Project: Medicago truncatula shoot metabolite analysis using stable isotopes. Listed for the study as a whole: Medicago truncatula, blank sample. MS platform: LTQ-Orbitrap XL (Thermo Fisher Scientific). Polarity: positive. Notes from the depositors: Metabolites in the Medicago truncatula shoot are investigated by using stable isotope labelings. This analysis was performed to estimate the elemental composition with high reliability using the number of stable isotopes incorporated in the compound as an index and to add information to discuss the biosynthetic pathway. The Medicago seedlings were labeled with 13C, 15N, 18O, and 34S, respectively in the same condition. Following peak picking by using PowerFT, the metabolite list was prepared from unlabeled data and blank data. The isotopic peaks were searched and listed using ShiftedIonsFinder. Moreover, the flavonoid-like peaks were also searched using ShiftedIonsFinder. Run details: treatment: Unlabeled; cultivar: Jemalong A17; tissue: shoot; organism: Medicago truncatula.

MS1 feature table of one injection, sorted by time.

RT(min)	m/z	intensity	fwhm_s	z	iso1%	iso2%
20.13	151.112	2.0e5	16	1	13	-
20.13	624.287	1.7e5	10	-	-	-
20.13	365.135	1.6e5	8	-	-	-
20.13	473.134	1.3e5	18	1	22	-
20.16	437.145	8.0e5	8	1	24	-
20.16	230.103	5.7e5	10	1	10	-
20.16	667.262	1.5e5	10	-	-	-
20.16	508.240	1.4e5	8	-	-	-
20.16	728.351	1.2e5	10	-	-	-
20.16	508.167	1.2e5	8	-	-	-
20.20	245.186	5.7e5	7	1	15	-
20.20	456.245	5.0e5	7	1	22	-
20.20	484.276	4.6e5	7	1	24	-
20.20	289.082	2.3e5	9	1	11	-
20.20	536.198	2.1e5	9	1	25	-
20.20	461.200	1.4e5	9	-	-	-
20.23	404.156	8.0e5	9	1	19	-
20.23	352.151	7.6e5	9	1	17	-
20.23	404.229	5.2e5	15	1	18	-
20.23	681.278	4.8e5	7	1	38	-
20.23	329.075	4.3e5	9	-	-	-
20.23	840.520	2.2e5	7	1	34	-
20.23	316.140	2.1e5	7	-	-	-
20.23	409.111	1.5e5	9	-	-	-
20.23	261.087	1.2e5	11	-	-	-
20.23	613.179	1.2e5	7	-	-	-
20.26	389.218	7.2e5	9	1	22	-
20.26	799.410	4.7e5	7	-	-	-
20.26	420.764	4.2e5	7	2	42	-
20.26	234.599	3.2e5	9	2	24	-
20.26	473.170	2.9e5	7	1	19	-
20.26	712.330	2.9e5	7	1	33	-
20.26	695.303	2.2e5	9	1	39	-
20.26	432.187	2.1e5	9	1	23	-
20.26	717.285	1.9e5	7	1	40	-
20.26	223.091	1.7e5	7	-	-	-
20.26	640.263	1.4e5	7	1	35	-
20.26	427.174	1.3e5	7	-	-	-
20.26	324.119	1.3e5	11	-	-	-
20.26	371.207	1.2e5	9	-	-	-
20.28	482.260	5.5e5	13	1	26	-
20.28	728.371	4.0e5	7	-	-	-
20.28	408.214	3.6e5	7	1	22	-
20.28	345.145	2.8e5	15	1	21	-
20.28	380.182	2.6e5	9	1	16	-
20.28	733.327	2.4e5	7	-	-	-
20.31	345.116	8.0e5	9	1	14	-
20.31	459.185	3.6e5	13	1	21	-
20.31	305.124	2.2e5	9	1	15	-
20.31	792.439	1.9e5	11	1	33	-
20.31	231.050	1.8e5	9	-	-	-
20.31	662.288	1.5e5	7	1	29	-
20.31	468.208	1.4e5	13	1	17	-
20.31	669.167	1.4e5	7	-	-	-
20.34	207.138	6.2e5	5	1	14	-
20.34	726.356	4.3e5	7	1	32	-
20.34	390.213	4.1e5	9	1	21	-
20.34	607.130	2.1e5	9	1	39	-
20.34	731.311	2.1e5	7	-	-	-
20.34	201.558	1.8e5	11	2	22	-
20.34	345.155	1.7e5	7	-	-	-
20.34	415.148	1.6e5	11	1	18	-
20.34	408.223	1.3e5	9	-	-	-
20.34	362.182	1.2e5	9	-	-	-
20.34	693.288	1.2e5	9	1	35	-
20.37	233.591	2.2e5	9	2	29	-
20.37	471.155	1.9e5	8	-	-	-
20.37	107.086	1.4e5	9	-	-	-
20.41	476.177	4.9e5	8	1	22	-
20.41	331.151	3.9e5	8	-	-	-
20.41	538.287	3.4e5	8	1	25	-
20.41	417.176	2.9e5	8	1	22	-
20.41	417.119	2.2e5	8	-	-	-
20.41	504.209	1.6e5	8	1	23	-
20.41	481.133	1.5e5	8	-	-	-
20.41	351.156	1.3e5	8	-	-	-
20.44	439.218	2.1e5	15	1	19	-
20.44	455.250	1.6e5	8	-	-	-
20.48	224.092	3.2e5	10	1	13	-
20.48	361.140	2.0e5	10	1	22	-
20.48	806.331	2.0e5	8	-	-	-
20.51	195.066	3.8e5	9	-	-	-
20.51	379.101	3.6e5	9	1	20	-
20.51	357.119	3.3e5	9	-	-	-
20.51	402.177	2.3e5	9	1	19	-
20.51	460.313	1.6e5	9	-	-	-
20.51	390.140	1.2e5	11	-	-	-
20.55	369.192	2.2e5	15	1	18	-
20.55	424.219	1.9e5	9	1	23	-
20.55	510.256	1.9e5	11	1	24	-
20.55	397.201	1.7e5	9	-	-	-
20.55	227.128	1.5e5	9	-	-	-
20.59	289.071	5.0e5	9	1	19	-
20.59	697.273	4.6e5	16	1	37	-
20.59	451.124	4.1e5	9	1	21	-
20.59	404.156	2.4e5	11	-	-	-
20.59	593.151	1.9e5	13	1	32	-
20.59	496.182	1.8e5	9	-	-	-
20.59	473.106	1.6e5	9	-	-	-
20.59	323.161	1.4e5	11	-	-	-
20.63	365.135	2.3e5	9	-	-	-
20.63	605.283	1.9e5	11	1	33	-
20.63	713.304	1.9e5	9	1	32	-
20.63	560.225	1.6e5	11	1	30	-
20.63	422.166	1.2e5	9	-	-	-
20.66	374.145	3.9e5	18	-	-	-
20.66	551.188	2.9e5	9	1	28	-
20.66	209.154	2.9e5	11	-	-	-
20.66	565.156	2.7e5	9	-	-	-
20.66	227.164	2.0e5	9	-	-	-
20.66	371.207	1.7e5	9	-	-	-
20.70	489.198	4.7e5	9	1	25	15
20.70	368.192	3.6e5	11	-	-	-
20.70	345.116	2.6e5	11	1	14	-
20.70	652.188	1.6e5	9	-	-	-
20.70	351.119	1.6e5	9	-	-	-
20.70	524.214	1.5e5	11	-	-	-
20.70	534.256	1.5e5	9	-	-	-
20.70	629.112	1.4e5	9	-	-	-
20.74	392.229	5.7e5	11	1	21	-
20.74	536.271	5.0e5	8	1	24	-
20.74	513.195	4.3e5	8	1	25	-
20.74	455.192	1.8e5	8	-	-	-
20.74	364.197	1.7e5	11	-	-	-
20.74	265.084	1.3e5	8	-	-	-
20.74	352.161	1.3e5	11	-	-	-
20.74	191.143	1.2e5	11	-	-	-
20.77	406.208	6.6e5	11	1	19	-
20.77	434.239	4.3e5	8	1	19	-
20.77	209.118	3.9e5	8	-	-	-
20.77	491.178	3.4e5	11	-	-	-
20.77	411.163	2.4e5	8	1	15	-
20.77	434.167	2.4e5	11	-	-	-
20.77	490.156	1.8e5	8	-	-	-
20.81	375.127	5.8e5	9	1	14	-
20.81	398.203	4.4e5	11	1	14	-
20.81	456.214	4.2e5	9	1	23	-
20.81	348.148	3.4e5	9	-	-	-
20.81	593.151	3.3e5	15	1	29	-
20.81	444.245	3.3e5	11	-	-	-
20.81	353.145	2.9e5	9	1	15	-
20.81	177.112	1.9e5	9	-	-	-
20.81	472.276	1.5e5	9	-	-	-
20.81	464.214	1.3e5	9	-	-	-
20.81	638.303	1.2e5	9	1	27	-
20.84	827.347	2.9e5	11	1	39	10
20.84	574.204	2.4e5	9	1	25	-
20.84	492.245	2.1e5	11	1	23	-
20.88	387.202	3.6e5	11	1	22	-
20.88	432.260	2.3e5	11	-	-	-
20.88	368.219	1.9e5	9	-	-	-
20.88	302.208	1.3e5	9	-	-	-
20.88	409.184	1.2e5	11	-	-	-
20.88	323.161	1.2e5	9	-	-	-
20.92	440.250	7.4e5	9	1	20	-
20.92	417.174	4.8e5	9	-	-	-
20.92	249.061	3.0e5	9	-	-	-
20.92	377.181	2.6e5	9	1	15	-
20.92	412.219	2.4e5	9	1	19	-
20.92	129.128	1.5e5	13	-	-	-
20.92	548.189	1.4e5	9	-	-	-
20.95	457.169	3.4e5	11	-	-	-
20.95	151.112	3.1e5	11	-	-	-
20.95	435.187	2.9e5	11	1	23	-
20.95	279.171	2.7e5	11	-	-	-
20.95	333.166	2.6e5	8	-	-	-
20.95	759.285	1.6e5	8	-	-	-
20.95	492.209	1.3e5	11	-	-	-
20.99	528.235	6.0e5	12	1	29	-
20.99	480.245	4.0e5	11	1	22	-
20.99	418.172	3.8e5	8	-	-	-
20.99	395.096	3.6e5	8	-	-	-
20.99	309.191	2.3e5	11	1	15	-
20.99	180.570	2.0e5	8	-	-	-
20.99	365.113	2.0e5	11	-	-	-
20.99	354.249	1.6e5	11	1	19	-
20.99	385.077	1.6e5	8	-	-	-
20.99	319.116	1.4e5	8	-	-	-
20.99	147.138	1.2e5	11	-	-	-
20.99	169.062	1.2e5	11	-	-	-
21.02	443.298	4.3e5	8	1	22	-
21.02	406.244	1.2e5	12	-	-	-
21.05	238.071	7.0e5	10	1	12	-
21.05	398.203	3.9e5	10	1	15	-
21.05	426.234	1.7e5	10	-	-	-
21.09	385.138	4.0e5	10	1	19	-
21.09	463.124	3.8e5	8	1	23	-
21.09	454.229	2.0e5	12	1	17	-
21.09	359.171	1.9e5	10	1	21	-
21.09	404.229	1.7e5	10	-	-	-
21.09	412.201	1.4e5	8	-	-	-
21.09	504.339	1.2e5	10	-	-	-
21.12	530.214	5.2e5	8	1	32	-
21.12	532.194	2.9e5	8	1	25	-
21.12	384.187	1.3e5	17	-	-	-
21.12	420.151	1.2e5	8	-	-	-
21.12	437.203	1.2e5	13	-	-	-
21.12	482.261	1.2e5	17	1	24	-
21.16	612.251	2.9e5	9	1	35	-
21.16	517.229	1.6e5	9	-	-	-
